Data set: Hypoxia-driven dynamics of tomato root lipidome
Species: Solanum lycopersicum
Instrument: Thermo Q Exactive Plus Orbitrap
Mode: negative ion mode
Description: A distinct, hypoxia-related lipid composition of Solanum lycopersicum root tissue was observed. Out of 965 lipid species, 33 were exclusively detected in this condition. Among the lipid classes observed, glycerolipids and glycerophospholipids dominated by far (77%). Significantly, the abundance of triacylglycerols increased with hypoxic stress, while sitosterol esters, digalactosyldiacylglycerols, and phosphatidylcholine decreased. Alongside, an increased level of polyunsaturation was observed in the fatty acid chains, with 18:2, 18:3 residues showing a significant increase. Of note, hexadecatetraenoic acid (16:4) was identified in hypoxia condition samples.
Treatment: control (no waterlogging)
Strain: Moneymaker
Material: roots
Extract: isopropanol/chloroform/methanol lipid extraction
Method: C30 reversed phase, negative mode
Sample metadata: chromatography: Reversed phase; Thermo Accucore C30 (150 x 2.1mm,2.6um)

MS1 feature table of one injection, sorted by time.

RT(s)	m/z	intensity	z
74	418.0410	1.4e5	-
74	257.8192	1.4e5	-
74	511.0955	1.3e5	-
74	139.0389	8.0e4	-
75	168.8354	3.9e5	-
75	265.1590	3.5e5	-
75	265.2848	3.1e5	-
75	172.8293	3.1e5	-
75	243.0329	3.1e5	-
75	447.2757	2.8e5	-
75	313.2387	2.4e5	-
75	303.9730	2.1e5	-
75	314.7662	1.9e5	-
75	473.2915	1.8e5	-
75	349.1096	1.7e5	-
75	314.1695	1.5e5	-
75	174.8280	1.4e5	-
75	357.2286	1.3e5	-
75	234.8197	1.3e5	-
77	146.9222	4.6e5	-
77	359.2230	3.1e5	-
77	288.0309	1.5e5	-
77	322.7980	1.4e5	-
77	305.9699	1.1e5	-
77	324.7948	9.4e4	-
77	143.1066	9.4e4	-
77	295.8669	8.7e4	-
77	316.7632	6.8e4	-
77	337.1508	5.7e4	-
78	301.1658	5.1e5	-
78	255.1603	4.3e5	1
78	215.0840	3.3e5	-
78	249.1493	2.4e5	-
78	312.7693	2.0e5	-
78	293.1010	1.6e5	-
78	293.8699	1.5e5	-
78	179.8915	1.4e5	-
78	129.8780	8.0e4	-
78	135.9013	6.1e4	-
78	160.9901	5.1e4	-
80	369.1534	1.8e5	-
80	205.8392	1.7e5	-
80	193.0344	1.4e5	-
80	277.8748	1.2e5	-
80	291.1372	1.1e5	-
80	293.1399	1.0e5	-
80	165.8935	7.9e4	-
80	426.1385	7.3e4	-
80	134.8640	6.7e4	-
80	262.0304	6.1e4	-
80	350.9923	5.2e4	-
82	312.2264	2.4e5	-
82	144.9280	7.9e4	-
82	147.0288	7.0e4	-
82	116.9313	5.6e4	-
82	255.0329	5.3e4	-
83	179.0287	1.3e5	-
83	552.1758	9.8e4	-
83	415.0747	5.1e4	-
85	334.1661	4.6e5	1
85	278.0255	2.4e5	-
85	540.1181	2.1e5	-
85	417.8760	1.4e5	1
85	530.0893	1.1e5	-
85	181.8886	7.2e4	-
85	555.1533	6.1e4	-
86	200.8511	1.7e5	-
86	265.0055	1.4e5	-
86	112.9882	1.1e5	-
86	238.1528	1.1e5	-
86	253.1811	1.0e5	-
86	211.1699	7.1e4	-
86	174.1208	6.2e4	-
86	275.1689	5.8e4	-
86	339.2178	5.1e4	-
88	346.0728	6.6e4	-
88	395.1709	6.0e4	-
90	217.8535	2.3e5	-
90	441.1773	1.2e5	-
90	157.1224	1.1e5	-
90	302.1692	8.6e4	-
90	103.9298	7.9e4	-
90	197.8560	7.2e4	-
90	301.9042	6.6e4	-
90	299.7765	5.8e4	-
91	365.0733	2.7e5	1
91	661.3472	2.5e5	-
91	258.0569	1.5e5	-
91	215.8455	1.2e5	-
91	287.9037	8.4e4	-
91	268.1560	6.5e4	-
91	754.4018	6.1e4	-
91	301.0749	5.9e4	-
91	274.8959	5.7e4	-
91	213.9183	5.4e4	-
91	150.9392	5.2e4	-
91	189.1126	5.1e4	-
93	239.0671	2.7e5	-
93	215.1648	1.7e5	-
93	286.0517	1.3e5	-
